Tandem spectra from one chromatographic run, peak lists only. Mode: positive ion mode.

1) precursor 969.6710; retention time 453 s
#MZ INTENSITY
523.3595 2.3
524.3644 1.2
965.7186 2.2
966.7095 1.0
967.6444 0.8
969.6699 100.0

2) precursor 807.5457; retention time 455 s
#MZ INTENSITY
117.0908 1.7
184.0725 7.1
749.5373 10.1
750.5423 3.6
751.5389 1.5
803.4957 2.8
803.5811 1.2
803.5985 1.4
804.0107 2.2
804.5104 2.9
804.5931 1.4
805.5180 2.6
805.5599 2.2
807.5465 100.0

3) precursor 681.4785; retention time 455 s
#MZ INTENSITY
117.0923 68.6
157.1028 41.4
179.1158 59.7
186.1254 56.2
215.1433 68.3
233.1774 49.5
244.1640 100.0
266.1792 40.6
273.1888 46.2
433.2757 39.8
665.4506 52.4
678.4406 46.5
679.4455 55.7
679.4737 44.6

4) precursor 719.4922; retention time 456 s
#MZ INTENSITY
89.0582 0.9
184.0824 1.1
661.4845 12.4
662.4915 7.3
663.5011 0.9
699.4802 0.9
703.4720 0.9
715.4417 2.3
715.9605 3.8
716.4642 3.0
716.9647 1.1
717.4277 0.9
717.4951 1.7
719.4922 100.0

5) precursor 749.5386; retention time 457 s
#MZ INTENSITY
749.5387 100.0

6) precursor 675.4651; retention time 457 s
#MZ INTENSITY
117.0944 1.3
133.0880 0.7
173.1179 0.7
184.0738 0.8
251.1277 0.8
617.4627 10.8
618.4643 4.0
671.4618 2.1
671.9575 5.4
672.4639 3.2
672.9515 1.6
673.4052 0.9
673.4771 2.1
675.4657 100.0

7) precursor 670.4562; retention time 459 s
#MZ INTENSITY
99.0797 2.7
108.0869 3.7
117.0916 3.6
137.1058 1.9
175.1313 5.0
186.1236 1.9
215.1444 2.4
244.1646 2.2
273.1896 2.6
505.3376 2.2
617.4518 4.7
667.4608 2.6
667.9811 2.2
670.4546 100.0

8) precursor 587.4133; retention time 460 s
#MZ INTENSITY
81.0315 0.7
99.0455 0.8
103.0360 0.7
177.1121 0.7
219.1585 0.9
309.2105 0.8
529.4101 6.7
530.4062 2.6
531.4084 0.8
584.4250 1.4
584.8952 0.8
585.3591 1.3
585.4296 5.2
587.4122 100.0

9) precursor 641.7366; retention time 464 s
#MZ INTENSITY
89.0605 7.4
117.0850 2.5
133.0861 4.5
166.0892 3.2
177.1140 2.2
221.1425 2.8
254.1493 2.2
515.3567 2.3
634.0778 2.4
634.4052 3.9
639.4575 3.4
639.7446 10.5
640.0847 8.9
641.7368 100.0

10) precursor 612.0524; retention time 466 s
#MZ INTENSITY
85.1004 2.5
89.0586 4.8
133.0854 7.3
144.0725 2.5
177.1108 4.3
188.1021 3.2
210.1159 3.5
309.1676 2.8
358.2759 3.0
604.7199 2.9
605.0530 3.4
610.0483 2.4
610.3987 11.4
612.0501 100.0

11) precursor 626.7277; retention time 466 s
#MZ INTENSITY
89.0607 12.1
133.0836 8.0
166.0891 3.9
177.1094 4.4
188.0999 6.3
232.1273 3.7
245.9345 5.1
247.9303 4.3
352.9594 3.8
541.0123 4.1
623.0297 36.2
624.0317 26.3
625.0711 10.9
626.7249 100.0

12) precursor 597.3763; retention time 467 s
#MZ INTENSITY
89.0592 4.7
127.1469 2.1
133.0862 2.9
144.0784 2.9
166.0900 4.2
177.1102 3.9
188.1034 4.5
210.1151 2.1
276.1592 2.5
590.3865 2.3
594.6826 2.0
595.4225 2.2
595.7233 4.9
597.3754 100.0

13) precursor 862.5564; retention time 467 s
#MZ INTENSITY
87.0417 1.2
117.0900 1.5
133.0839 2.1
221.1406 0.9
397.3278 1.1
830.0571 1.0
858.5452 1.0
859.5768 1.3
860.0754 13.8
860.5779 21.4
862.5547 100.0

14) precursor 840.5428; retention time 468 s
#MZ INTENSITY
89.0572 1.4
108.0850 1.1
117.0907 1.7
133.0850 3.5
836.5779 2.0
837.5842 1.8
838.0634 13.1
838.5624 26.2
840.5422 100.0

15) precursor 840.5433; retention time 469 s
#MZ INTENSITY
89.0592 1.9
133.0867 2.3
166.0897 1.6
807.5258 1.2
836.5817 3.5
837.5816 2.3
838.0616 10.4
838.5646 29.1
840.5413 100.0

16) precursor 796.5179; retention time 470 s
#MZ INTENSITY
89.0590 2.2
133.0850 2.4
177.1119 2.4
221.1380 1.4
792.5505 1.7
793.5371 2.3
794.0356 13.6
794.5358 29.8
796.5153 100.0

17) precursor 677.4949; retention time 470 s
#MZ INTENSITY
99.0795 28.8
101.0954 23.4
108.0846 37.7
115.0750 30.5
117.0904 76.4
137.1063 69.0
157.1238 37.3
166.1278 49.3
175.1335 90.0
195.1485 29.5
204.1537 65.3
233.1748 100.0
262.1957 39.3
291.2154 31.1

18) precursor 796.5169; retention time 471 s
#MZ INTENSITY
89.0585 2.2
133.0843 2.8
177.1112 1.7
221.1383 1.4
785.5240 1.8
792.5601 2.0
793.5409 1.5
794.0396 16.4
794.5381 33.9
796.5154 100.0

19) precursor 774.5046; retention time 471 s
#MZ INTENSITY
89.0587 3.0
117.0905 2.7
133.0854 2.3
177.1112 2.1
221.1394 1.8
763.5151 1.5
771.5082 1.6
772.0238 15.5
772.5236 34.3
774.5025 100.0

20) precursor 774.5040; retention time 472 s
#MZ INTENSITY
89.0592 2.1
117.0901 1.4
133.0851 2.5
177.1113 1.7
221.1360 1.2
763.5121 1.4
764.0145 1.6
772.0240 16.9
772.5237 30.8
774.5027 100.0

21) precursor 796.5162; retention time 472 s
#MZ INTENSITY
89.0579 2.5
133.0855 2.5
177.1128 2.0
221.1394 1.5
763.5126 1.3
792.5484 2.3
793.5345 1.9
794.0373 13.5
794.5381 32.0
796.5165 100.0

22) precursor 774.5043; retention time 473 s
#MZ INTENSITY
89.0589 3.0
133.0855 1.7
177.1111 2.1
772.0241 14.6
772.5250 34.5
774.5032 100.0

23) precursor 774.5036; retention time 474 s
#MZ INTENSITY
89.0588 1.8
133.0864 2.8
177.1096 2.5
771.5183 2.8
772.0229 13.0
772.5239 44.2
774.5018 100.0

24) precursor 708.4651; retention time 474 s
#MZ INTENSITY
89.0592 2.0
117.0904 1.2
133.0855 3.3
177.1119 2.7
199.1251 1.3
221.1381 2.9
243.1518 1.1
265.1654 1.0
697.4708 1.5
697.9754 1.3
698.4764 1.2
705.9853 15.1
706.4851 11.8
708.4641 100.0

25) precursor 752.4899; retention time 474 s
#MZ INTENSITY
89.0600 2.7
117.0910 1.5
133.0852 2.4
175.1352 1.8
177.1086 1.6
233.1767 1.6
750.0117 12.6
750.5114 37.6
752.4910 100.0

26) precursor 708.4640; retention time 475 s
#MZ INTENSITY
89.0598 2.1
117.0896 1.2
133.0853 2.8
175.1327 1.0
177.1130 2.4
199.1249 0.9
221.1386 1.4
243.1529 0.9
697.4700 1.9
697.9727 1.8
705.4584 1.0
705.9848 14.4
706.4859 13.0
708.4639 100.0

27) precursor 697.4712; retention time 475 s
#MZ INTENSITY
89.0577 31.3
133.0867 35.8
166.0909 16.7
177.1131 32.1
210.1157 16.1
232.1302 21.3
265.1648 13.4
336.2560 14.6
693.4413 28.3
693.9423 84.7
694.4424 100.0
694.9418 55.4
695.4432 29.2
697.4670 36.3

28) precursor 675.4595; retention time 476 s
#MZ INTENSITY
89.0592 65.7
117.0900 24.3
133.0851 52.7
175.1322 32.0
177.1134 29.9
210.1171 26.6
233.1752 20.3
254.1393 29.4
358.2686 32.0
671.9262 93.8
672.4302 100.0
672.9310 42.3
673.4312 36.0
675.4589 25.4

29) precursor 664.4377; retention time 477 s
#MZ INTENSITY
89.0594 2.6
133.0868 2.6
177.1115 3.1
199.1263 0.7
221.1389 1.5
243.1525 0.9
341.3428 0.7
527.3064 0.8
653.4450 2.7
653.9509 1.9
654.4485 0.8
661.9597 10.6
662.4603 8.7
664.4368 100.0

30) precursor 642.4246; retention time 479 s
#MZ INTENSITY
89.0597 2.6
133.0854 3.5
155.0983 0.8
177.1116 3.0
199.1266 0.9
210.1145 0.7
221.1378 1.5
243.1516 0.8
254.1431 0.9
631.4352 2.8
631.9326 1.8
639.9463 10.0
640.4485 7.5
642.4240 100.0

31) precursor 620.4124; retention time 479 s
#MZ INTENSITY
89.0592 3.3
133.0855 3.7
177.1109 2.5
245.9362 2.1
331.9531 1.7
393.9683 2.0
477.9867 1.7
540.0039 4.2
558.0168 1.9
609.4196 2.3
609.9234 2.2
617.9341 6.0
618.4355 4.0
620.4108 100.0

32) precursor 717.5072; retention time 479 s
#MZ INTENSITY
117.0904 87.6
175.1328 41.0
186.1253 100.0
215.1454 68.1
244.1648 66.8
273.1868 75.0
302.2071 33.3
331.2128 29.1
389.2509 42.2
447.2923 66.5
505.3349 55.4
563.3772 57.5
621.4198 24.6
679.4620 34.3

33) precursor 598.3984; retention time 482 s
#MZ INTENSITY
89.0580 2.4
133.0852 3.0
166.0900 1.0
177.1109 1.4
188.1022 0.9
221.1378 0.9
232.1301 0.9
254.1423 0.8
565.3920 1.2
587.4057 2.9
587.9094 2.0
595.9214 4.3
596.4205 3.7
598.3979 100.0

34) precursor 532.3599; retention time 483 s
#MZ INTENSITY
89.0592 3.7
133.0853 5.4
155.0997 2.5
166.0886 1.2
177.1126 4.3
188.1025 1.4
210.1180 1.1
221.1389 1.1
232.1282 1.6
395.2265 1.2
521.3637 2.1
521.8665 1.1
530.3871 1.0
532.3583 100.0

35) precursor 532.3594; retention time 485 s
#MZ INTENSITY
89.0585 2.5
133.0862 2.6
166.0909 1.0
177.1122 2.9
188.1046 1.1
199.1267 1.4
221.1377 1.1
232.1279 1.1
395.2278 1.2
521.3696 2.4
521.8677 1.9
529.8827 1.3
530.3812 1.2
532.3590 100.0

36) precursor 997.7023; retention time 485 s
#MZ INTENSITY
993.7489 1.9
994.7552 1.0
997.7014 100.0

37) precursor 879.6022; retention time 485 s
#MZ INTENSITY
108.0854 1.1
439.3573 3.5
441.3691 0.9
651.4441 0.8
821.5966 7.4
822.5966 3.6
823.5995 0.9
875.0908 2.8
875.5933 5.4
876.1000 3.1
876.5767 1.0
877.5950 1.2
877.6468 0.9
879.6028 100.0

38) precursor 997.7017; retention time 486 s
#MZ INTENSITY
993.7548 1.8
995.6706 0.6
997.7018 100.0

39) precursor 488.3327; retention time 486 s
#MZ INTENSITY
85.0992 0.7
89.0592 3.6
133.0851 3.2
155.1004 1.0
166.0899 0.9
177.1117 3.5
188.1031 0.7
199.1257 1.1
221.1388 1.0
232.1284 0.7
351.1971 0.8
351.6997 0.8
477.3399 1.4
488.3320 100.0

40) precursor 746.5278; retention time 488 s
#MZ INTENSITY
99.0788 39.0
117.0901 68.5
186.1241 79.6
215.1456 100.0
244.1666 80.7
273.1868 60.0
302.2082 44.7
389.2501 69.0
447.2936 72.0
563.3765 79.9
621.4189 53.2
679.4589 51.6
689.5129 84.1
690.5131 40.6

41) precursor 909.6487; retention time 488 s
#MZ INTENSITY
905.6953 1.0
909.6487 100.0

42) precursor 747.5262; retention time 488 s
#MZ INTENSITY
117.0904 11.6
186.1244 11.3
215.1450 12.0
244.1657 10.2
273.1865 9.7
302.2078 8.6
389.2522 8.6
447.2924 8.6
505.3342 7.3
563.3738 7.1
621.4178 5.6
679.4618 6.1
689.5137 9.5
747.5226 100.0

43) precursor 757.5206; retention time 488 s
#MZ INTENSITY
99.0812 1.5
108.0842 2.2
115.0742 1.4
117.0900 4.4
137.1073 1.4
157.1217 1.4
175.1329 3.3
204.1524 2.2
226.1676 1.5
233.1756 4.2
262.1973 1.4
755.0366 3.6
755.5383 2.4
757.5187 100.0

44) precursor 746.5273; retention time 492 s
#MZ INTENSITY
99.0789 56.8
115.0740 42.2
117.0909 53.1
175.1328 53.0
186.1242 90.4
215.1442 100.0
244.1660 72.7
273.1863 70.4
389.2528 42.2
447.2935 44.8
505.3354 56.2
563.3760 40.3
621.4174 46.1
679.4606 42.2

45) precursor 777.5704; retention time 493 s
#MZ INTENSITY
773.6165 0.7
777.5698 100.0

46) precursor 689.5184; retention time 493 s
#MZ INTENSITY
688.1190 0.5
689.5178 100.0

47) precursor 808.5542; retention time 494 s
#MZ INTENSITY
99.0792 1.3
101.0960 1.3
115.0738 1.8
117.0900 3.9
175.1330 2.1
233.1747 2.8
505.3357 1.5
621.4172 1.3
665.4494 1.5
679.4581 1.5
805.5439 1.9
806.0693 3.4
806.5759 3.7
808.5528 100.0

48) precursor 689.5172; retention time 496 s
#MZ INTENSITY
687.5000 0.7
689.5178 100.0

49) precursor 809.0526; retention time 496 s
#MZ INTENSITY
117.0913 3.0
175.1338 3.3
215.1448 1.7
233.1767 1.5
244.1672 1.6
273.1865 1.8
389.2620 1.5
447.2926 1.5
805.5409 1.6
806.0763 3.7
806.5742 3.1
807.0749 2.4
807.5424 21.6
809.0529 100.0

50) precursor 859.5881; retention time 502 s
#MZ INTENSITY
87.0424 1.1
117.0915 1.3
159.1354 1.1
166.1327 1.2
175.1319 3.0
233.1730 2.9
302.2001 1.6
429.3720 20.4
430.3769 8.1
563.3949 1.3
786.5353 1.4
857.1020 6.0
857.6099 5.0
859.5854 100.0

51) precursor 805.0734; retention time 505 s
#MZ INTENSITY
101.0953 52.8
117.0905 52.5
175.1324 100.0
186.1221 59.6
215.1455 47.8
233.1737 45.7
244.1652 69.7
302.2070 67.8
389.2531 64.4
447.3017 69.7
505.3318 67.0
563.3716 54.1
621.4160 60.4
679.4533 53.6

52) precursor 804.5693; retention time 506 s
#MZ INTENSITY
101.0951 33.4
117.0913 46.3
175.1336 34.5
186.1238 70.1
215.1462 96.5
244.1661 100.0
273.1880 65.8
302.2107 51.6
447.2925 64.3
505.3362 50.1
563.3737 43.7
621.4174 49.8
679.4593 51.0
737.5056 39.4

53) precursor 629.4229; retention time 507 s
#MZ INTENSITY
87.0451 4.5
99.0817 2.7
117.0931 3.4
137.1055 3.2
157.1218 2.8
159.1336 2.7
175.1314 3.0
446.2852 3.1
493.2922 4.0
505.3364 3.1
623.4203 3.0
627.4155 2.9
627.9026 3.0
629.4177 100.0

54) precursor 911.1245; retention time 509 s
#MZ INTENSITY
117.0950 4.9
175.1335 3.1
233.1715 2.7
291.2173 2.0
302.2040 1.7
389.2523 1.8
637.4158 1.8
837.5654 2.2
907.6699 4.2
908.1507 7.3
908.6476 6.0
909.1409 5.3
909.6131 9.8
911.1215 100.0

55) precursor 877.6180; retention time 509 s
#MZ INTENSITY
117.0922 50.7
157.1214 33.0
175.1331 40.4
201.1292 29.7
259.1774 20.3
273.1871 27.8
302.2061 32.0
302.7074 21.3
389.2566 20.4
477.3070 24.9
873.5786 52.2
874.0829 100.0
874.5797 40.9
875.0903 25.8

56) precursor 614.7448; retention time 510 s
#MZ INTENSITY
87.0432 4.9
99.0794 5.3
108.0861 5.2
117.0873 6.4
137.1056 5.9
157.1035 5.4
166.1263 5.4
215.1431 3.1
423.3647 12.2
424.3654 5.7
425.3794 3.3
505.3305 3.7
611.4175 3.1
614.7440 100.0

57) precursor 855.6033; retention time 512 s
#MZ INTENSITY
99.0800 30.2
117.0919 49.5
186.1246 39.0
233.1750 33.2
244.1652 42.8
302.2051 30.8
331.2257 30.0
447.2933 39.0
505.3360 29.9
563.3799 28.8
679.4637 35.6
851.5790 80.4
852.0687 100.0
852.5693 79.7

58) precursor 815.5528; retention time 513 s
#MZ INTENSITY
175.1310 0.9
215.1461 0.9
447.2840 0.8
503.3174 0.8
505.3344 1.0
563.3757 1.0
621.4247 1.2
679.4637 0.8
737.4950 0.7
812.5751 1.3
813.0830 3.8
813.5767 3.5
814.0498 2.3
815.5599 100.0

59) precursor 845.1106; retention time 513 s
#MZ INTENSITY
87.0428 30.7
99.0782 46.2
101.0965 41.6
115.0748 27.7
117.0926 67.5
157.1212 39.9
175.1331 100.0
204.1533 29.4
233.1758 60.6
255.1879 36.2
262.1968 28.3
291.2120 56.4
815.5513 28.3
843.5687 33.6

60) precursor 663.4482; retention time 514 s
#MZ INTENSITY
99.0774 5.2
108.0855 8.8
115.0779 4.7
117.0910 8.8
157.1209 2.9
175.1357 4.1
215.1407 3.0
233.1782 3.8
244.1671 3.3
291.2222 3.2
563.3792 3.2
660.4769 3.2
661.4720 4.6
663.4397 100.0
